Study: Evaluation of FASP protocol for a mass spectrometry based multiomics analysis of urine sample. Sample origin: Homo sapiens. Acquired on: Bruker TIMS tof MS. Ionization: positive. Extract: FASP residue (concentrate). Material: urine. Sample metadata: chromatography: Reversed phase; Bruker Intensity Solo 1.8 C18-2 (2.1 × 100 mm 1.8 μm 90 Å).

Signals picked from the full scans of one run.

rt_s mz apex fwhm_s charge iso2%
642 321.176 3.5e3 4 - -
643 506.234 2.4e3 4 1 -
643 292.234 6.2e3 11 1 -
643 304.283 5.4e3 5 - -
643 214.015 5.2e3 9 - -
643 490.205 2.3e3 8 - -
643 135.013 2.2e3 9 - -
644 468.154 1.0e4 11 - -
644 735.391 7.9e3 6 1 15
644 933.404 6.9e3 10 1 21
644 445.169 3.9e3 7 1 -
644 426.298 2.8e3 4 1 -
644 740.477 2.7e3 4 - -
645 339.230 3.5e3 4 - -
645 717.381 2.5e3 6 1 23
646 369.150 4.4e3 11 - -
646 153.054 3.0e3 7 - -
646 270.140 3.8e3 11 - -
647 462.195 5.4e3 11 - -
647 332.278 4.0e3 5 1 -
647 911.310 3.5e3 6 1 -
647 483.124 2.8e3 7 1 -
647 469.156 2.2e3 17 - -
647 268.262 6.9e3 8 1 -
648 221.073 3.1e3 10 - -
650 215.178 7.5e3 10 1 -
650 199.147 3.4e3 11 - -
650 311.145 3.1e3 11 - -
650 215.163 2.2e3 12 - -
650 467.262 1.0e4 11 1 -
650 505.217 3.3e3 7 - -
650 915.505 3.1e3 5 1 21
650 523.285 2.9e3 11 1 -
651 581.454 2.3e3 6 1 -
652 993.548 3.4e3 5 1 -
652 61.039 3.2e3 11 - -
654 263.199 2.4e3 11 - -
655 313.210 6.0e3 9 1 -
655 335.192 3.2e3 9 - -
657 413.176 6.2e3 11 - -
658 957.504 2.8e3 4 - -
658 950.542 4.7e3 5 1 20
659 409.147 1.0e4 13 - -
660 479.223 2.2e3 6 - -
661 410.150 2.8e3 8 1 -
661 511.286 2.2e3 3 - -
661 317.246 9.3e3 6 - -
661 269.188 3.0e3 9 - -
663 286.309 2.4e3 4 - -
663 510.267 2.4e3 14 - -
664 302.304 1.1e4 5 1 -
666 357.223 2.7e3 10 - -
667 533.269 6.2e3 10 1 10
667 475.267 4.8e3 5 1 -
667 300.239 3.1e3 5 1 -
667 281.225 2.7e3 10 - -
667 318.249 2.3e3 5 - -
668 297.183 3.4e3 7 1 -
669 302.174 2.6e3 10 1 -
669 251.199 2.3e3 4 - -
670 443.223 3.5e3 6 - -
670 328.140 2.5e3 11 2 -
671 310.139 2.1e3 9 1 -
671 325.160 4.9e3 9 1 -
672 437.212 4.6e3 11 1 -
672 244.226 3.5e3 8 - -
672 279.230 3.4e3 11 1 -
672 515.222 3.2e3 6 1 -
672 473.272 2.9e3 6 1 -
672 297.241 2.3e3 5 - -
673 331.113 8.4e3 5 1 -
673 299.199 6.1e3 6 1 -
673 513.264 6.0e3 11 - -
673 455.261 2.8e3 6 - -
673 203.179 2.6e3 11 - -
674 415.302 3.0e3 9 1 -
674 519.290 3.0e3 11 - -
674 285.256 9.2e3 11 1 -
674 288.158 3.1e3 11 - -
675 257.225 2.4e3 7 - -
678 433.312 4.3e3 9 1 -
679 472.300 4.2e3 8 1 -
679 315.251 3.3e3 3 1 -
681 917.580 3.1e3 3 1 -
681 301.214 2.4e3 5 1 -
683 237.146 3.3e3 11 1 -
684 277.140 2.2e3 9 - -
685 455.223 2.2e3 11 1 -
686 471.289 7.2e3 10 - -
687 513.264 3.4e3 11 - -
687 430.293 2.8e3 10 - -
688 250.176 1.2e4 13 1 -
690 517.238 4.0e3 4 1 11
690 282.278 3.1e3 6 - -
690 181.085 3.2e3 4 - -
690 301.215 2.4e3 4 - -
692 455.261 2.2e3 4 1 -
699 203.178 8.6e3 6 - -
699 302.267 7.6e3 8 1 5
699 432.257 2.4e3 7 - -
700 304.298 8.9e3 5 1 4
700 397.220 3.3e3 6 1 -
700 261.145 2.2e3 9 - -
701 223.062 2.8e3 10 - -
701 273.220 5.2e3 5 1 -
701 255.209 3.8e3 5 - -
702 207.031 2.3e3 10 - -
704 412.319 2.3e3 6 1 -
709 489.243 3.9e3 5 - -
709 374.361 2.4e3 5 1 -
711 419.202 2.5e3 14 - -
718 359.181 2.2e3 9 - -
720 319.189 3.0e3 9 - -
720 515.280 2.5e3 5 1 -
720 297.166 2.3e3 10 - -
722 330.335 3.9e3 6 - -
731 277.139 2.2e3 10 1 -
732 388.181 2.3e3 9 - -
733 426.137 3.1e3 11 - -
733 430.293 2.5e3 15 - -
735 237.147 6.6e3 11 - -
735 334.234 2.2e3 12 - -
737 387.178 7.6e3 9 - -
737 795.330 3.1e3 9 - -
737 463.230 6.5e3 6 1 -
737 595.346 4.9e3 10 1 -
738 531.217 2.9e3 5 1 -
738 619.343 2.8e3 10 1 -
743 277.178 5.4e3 10 1 -
743 317.170 4.9e3 9 - -
743 161.095 3.4e3 10 1 -
744 593.330 2.3e3 10 - -
745 299.160 2.7e3 10 - -
747 464.233 2.5e3 5 - -
747 368.114 2.4e3 26 1 -
747 531.217 2.3e3 5 - -
750 210.120 7.0e3 10 1 -
750 431.259 4.4e3 8 1 -
752 563.337 2.7e3 9 - -
752 297.166 2.1e3 11 1 -
753 519.311 3.6e3 10 1 -
754 475.285 4.9e3 9 - -
756 338.265 9.4e3 10 1 -
756 245.077 5.1e3 10 1 -
756 332.329 3.2e3 5 1 -
756 284.330 2.2e3 7 1 -
760 301.251 2.2e3 5 - -
769 187.111 2.5e3 11 - -
775 227.103 9.1e3 11 - -
776 336.249 2.3e3 10 - -
776 311.183 3.2e3 5 1 -
777 435.196 6.1e3 6 - -
777 338.265 4.5e3 10 1 -
784 355.102 4.2e3 20 - -
785 375.212 3.2e3 11 1 -
786 296.124 2.9e3 19 - -
787 336.249 2.1e3 11 - -
790 453.165 4.2e3 10 - -
791 437.191 7.6e3 10 - -
791 415.209 2.2e3 9 - -
793 376.080 5.2e3 21 1 -
796 438.194 2.2e3 10 - -
797 295.188 2.4e3 10 1 -
800 194.117 2.2e3 11 - -
804 310.234 4.1e3 10 1 -
804 288.252 3.0e3 5 1 -
805 239.160 3.6e3 11 - -
806 430.293 2.1e3 16 - -
809 221.150 2.7e3 11 - -
814 269.077 3.1e3 10 1 -
819 318.238 6.1e3 11 1 -
821 502.289 6.5e3 5 - -
838 790.554 2.5e3 160 1 -
838 316.223 2.4e3 12 1 -
841 320.254 6.3e3 10 1 -
843 414.298 3.1e3 34 1 14
856 441.318 2.8e3 159 - -
856 328.223 2.2e3 11 - -
857 316.223 2.9e3 20 - -
861 320.254 7.8e3 12 1 7
865 454.291 3.4e3 7 1 -
866 355.102 2.3e3 24 - -
867 200.200 8.4e3 11 1 -
869 296.124 2.4e3 18 - -
869 376.080 4.2e3 19 1 -
870 497.340 2.6e3 5 1 -
877 496.337 9.4e3 6 - -
877 518.319 2.2e3 5 1 -
881 480.305 2.3e3 6 - -
884 299.160 2.9e3 10 - -
884 405.061 2.2e3 20 1 -
887 289.152 4.9e3 7 1 -
889 467.036 4.1e3 26 - -
892 385.330 5.5e3 167 - -
896 318.238 8.6e3 11 1 -
896 343.284 9.4e3 201 - -
899 204.137 4.7e3 11 - -
905 385.832 3.2e3 141 - -
907 438.295 3.5e3 5 1 -
911 235.168 3.0e3 10 - -
912 413.134 4.0e3 32 - -
913 300.163 5.8e3 11 - -
913 315.134 5.0e3 10 1 12
914 258.241 6.2e3 14 - -
914 318.238 3.3e3 9 1 -
917 280.223 4.6e3 15 - -
917 221.116 8.8e3 10 - -
925 277.178 4.1e3 9 1 -
926 449.285 2.3e3 8 1 -
929 405.259 5.9e3 11 1 -
930 361.233 8.3e3 11 1 -
930 281.171 4.9e3 10 - -
931 161.095 2.1e3 10 - -
932 343.785 4.6e3 152 - -
936 398.840 4.3e3 157 2 -
947 398.338 7.1e3 215 - -
948 369.350 4.5e3 257 - -
953 788.540 2.7e3 57 - -
953 800.575 2.1e3 86 - -
955 57.070 3.1e3 18 - -
958 801.678 2.2e3 136 - -
962 812.667 2.4e3 168 - -
966 757.618 2.2e3 129 - -
967 789.671 2.2e3 165 - -
972 814.683 1.0e4 222 - -
976 673.524 2.4e3 70 - -
976 228.231 3.0e3 10 1 -
980 787.664 1.1e4 235 - -
983 507.327 3.2e3 11 - -
984 463.301 3.5e3 17 1 -
987 482.322 3.9e3 12 - -
988 788.667 5.8e3 215 - -
988 785.649 3.6e3 179 - -
992 812.611 5.8e3 146 - -
992 524.368 2.9e3 16 - -
994 811.663 4.0e3 195 - -
997 744.585 2.2e3 96 - -
1002 731.599 4.1e3 144 - -
1003 799.664 3.3e3 157 - -
1004 517.368 2.7e3 14 - -
1007 744.550 3.8e3 160 - -
1007 425.213 3.6e3 7 1 -
1008 813.615 3.2e3 140 - -
1009 787.600 7.6e3 177 - -
1010 467.036 2.6e3 44 - -
1014 788.609 4.7e3 161 1 -
1018 815.690 4.6e3 219 - -
1018 359.124 3.4e3 9 1 -
1020 835.662 9.0e3 91 - -
1020 264.267 6.0e3 2 - -
1020 57.070 5.2e3 2 - -
1020 756.549 3.9e3 86 - -
1020 424.395 3.7e3 2 - -
1020 762.588 3.2e3 108 - -
1020 38.963 2.6e3 5 - -
1020 837.672 2.5e3 8 - -
1020 262.251 2.4e3 2 - -
1020 796.524 2.4e3 53 - -
1020 71.085 2.3e3 5 - -
1021 848.535 3.7e3 84 - -
1023 730.590 5.7e3 176 - -
1025 494.563 2.8e3 12 1 -
1026 280.262 6.7e3 9 1 -
1027 473.343 6.9e3 11 - -
1027 485.110 3.6e3 8 1 30
1030 429.317 8.2e3 11 1 -
1032 385.291 1.1e4 12 1 5
1033 846.632 3.2e3 16 - -
1034 341.265 1.0e4 10 1 -
1037 297.239 4.5e3 10 - -
1039 810.650 2.3e3 84 - -
1040 836.666 4.6e3 73 - -
1045 781.049 2.3e3 46 - -
1046 833.582 2.8e3 49 - -
1047 828.547 2.7e3 96 - -
1048 785.584 5.8e3 150 - -
1048 751.569 5.1e3 76 - -
1048 835.597 2.5e3 63 - -
1048 726.556 6.5e3 131 - -
1048 575.410 5.6e3 17 1 -
1049 619.436 3.4e3 17 - -
1049 766.567 3.0e3 61 - -
1049 766.533 2.5e3 60 - -
1050 752.572 2.7e3 55 - -
1052 810.595 7.9e3 106 1 -
1052 809.582 5.7e3 86 - -
1052 809.646 4.0e3 112 - -
1052 638.605 3.3e3 8 - -
1053 531.384 9.2e3 16 - -
1053 807.567 6.6e3 105 - -
1054 415.040 6.5e3 8 1 59
1055 834.593 4.6e3 64 - -
1055 727.562 2.4e3 72 1 -
1056 523.598 2.9e3 11 - -
1056 795.568 2.2e3 48 - -
1057 532.388 2.7e3 19 - -
1057 782.056 2.3e3 50 - -
1058 832.578 4.3e3 67 - -
1058 768.584 2.2e3 99 - -
1059 522.595 5.9e3 15 - -
1059 526.429 3.2e3 17 - -
1059 482.403 2.5e3 17 1 -
1059 796.525 2.5e3 42 - -
1064 311.254 4.4e3 17 1 -
1066 294.278 3.9e3 9 1 -
1066 356.286 3.7e3 19 - -
1069 378.332 3.5e3 6 1 -
1069 793.551 3.0e3 49 - -
1070 794.561 3.4e3 60 - -
1071 792.548 2.7e3 37 2 -
1074 278.244 2.8e3 6 - -
1076 805.551 1.1e4 44 - -
1082 719.553 2.2e3 46 - -
1083 563.441 2.8e3 35 - -
1084 284.285 4.2e3 9 1 -
1087 666.636 5.3e3 16 1 -
1087 701.545 5.0e3 49 - -
1088 247.241 6.7e3 9 1 -
1088 479.311 2.5e3 7 1 -
1090 371.099 4.5e3 7 - -
1090 686.553 3.0e3 41 - -
1091 575.103 3.6e3 7 1 45
1091 633.452 2.9e3 20 - -
1093 589.426 4.8e3 17 - -
1093 331.223 2.8e3 52 - -
1095 353.265 3.9e3 10 - -
1096 540.445 2.6e3 23 - -
1096 217.104 2.5e3 42 - -
1098 399.209 5.1e3 7 1 -
1098 545.400 6.6e3 20 - -
1100 501.374 1.0e4 19 1 7
1100 550.626 4.4e3 23 - -
1100 685.550 5.6e3 37 - -
1100 702.548 2.7e3 40 - -
1101 480.362 2.4e3 28 - -
1103 369.296 1.0e4 27 - -
1104 325.270 3.3e3 12 1 -
1104 496.419 2.7e3 17 1 -
1106 370.299 2.7e3 25 - -
1107 466.390 2.3e3 44 - -
1110 443.408 1.0e4 36 - -
1116 274.273 4.6e3 48 - -
1116 444.409 2.2e3 39 - -
1117 487.464 2.5e3 25 - -
1121 46.065 3.1e3 21 - -
1123 546.400 2.7e3 10 - -
1124 60.044 2.3e3 15 - -
1125 393.205 4.2e3 6 1 15
1126 172.115 4.2e3 7 - -
1126 415.187 1.1e4 6 1 13
1126 455.126 4.2e3 5 - -
1127 338.340 1.0e4 11 1 -
1127 384.345 2.5e3 11 - -
1127 457.124 2.3e3 6 1 16
1140 633.147 1.1e4 7 1 41
1140 656.223 3.4e3 7 1 47
1140 371.100 2.2e3 6 1 24
1141 649.121 3.6e3 7 1 45
1141 628.192 3.0e3 7 1 57
1149 471.103 1.1e4 7 1 70
1154 285.297 3.4e3 11 - -
1163 468.418 2.8e3 30 - -
1164 449.358 5.7e3 14 1 -
1166 245.098 2.2e3 49 - -
1178 284.293 3.3e3 12 - -
1179 230.247 2.4e3 44 1 -
1180 413.135 3.4e3 52 - -
1191 447.343 2.7e3 41 1 -
1192 855.202 3.3e3 18 1 -
1194 483.031 4.4e3 21 - -
1195 415.271 2.2e3 10 - -
1197 391.283 3.2e3 7 1 -
1198 429.239 2.2e3 9 1 -
1201 723.139 2.8e3 10 1 69
1203 376.252 4.5e3 50 - -
1203 466.390 3.7e3 60 - -
1204 764.535 2.1e3 27 1 -
1207 305.156 2.3e3 53 - -
1208 453.332 9.2e3 18 1 -
1213 304.298 2.6e3 94 - -
1215 424.395 5.1e3 55 - -
1217 663.452 2.8e3 17 - -
1218 329.241 2.3e3 6 1 -
1221 810.595 2.3e3 38 - -
1224 758.565 8.2e3 37 - -
1224 760.580 4.6e3 37 - -
1224 785.583 2.5e3 37 - -
1226 617.509 2.2e3 31 - -
1226 367.334 5.4e3 32 - -
1227 761.583 2.5e3 32 - -
1231 721.570 8.6e3 43 1 -
1231 783.569 8.3e3 38 - -
1231 759.568 4.6e3 35 - -
1231 786.595 3.2e3 36 - -
1233 727.560 3.5e3 47 1 -
1239 784.577 5.0e3 38 - -
1241 719.553 6.4e3 54 1 -
1241 687.562 5.9e3 43 - -
1241 659.519 4.6e3 27 - -
1241 755.576 2.4e3 24 - -
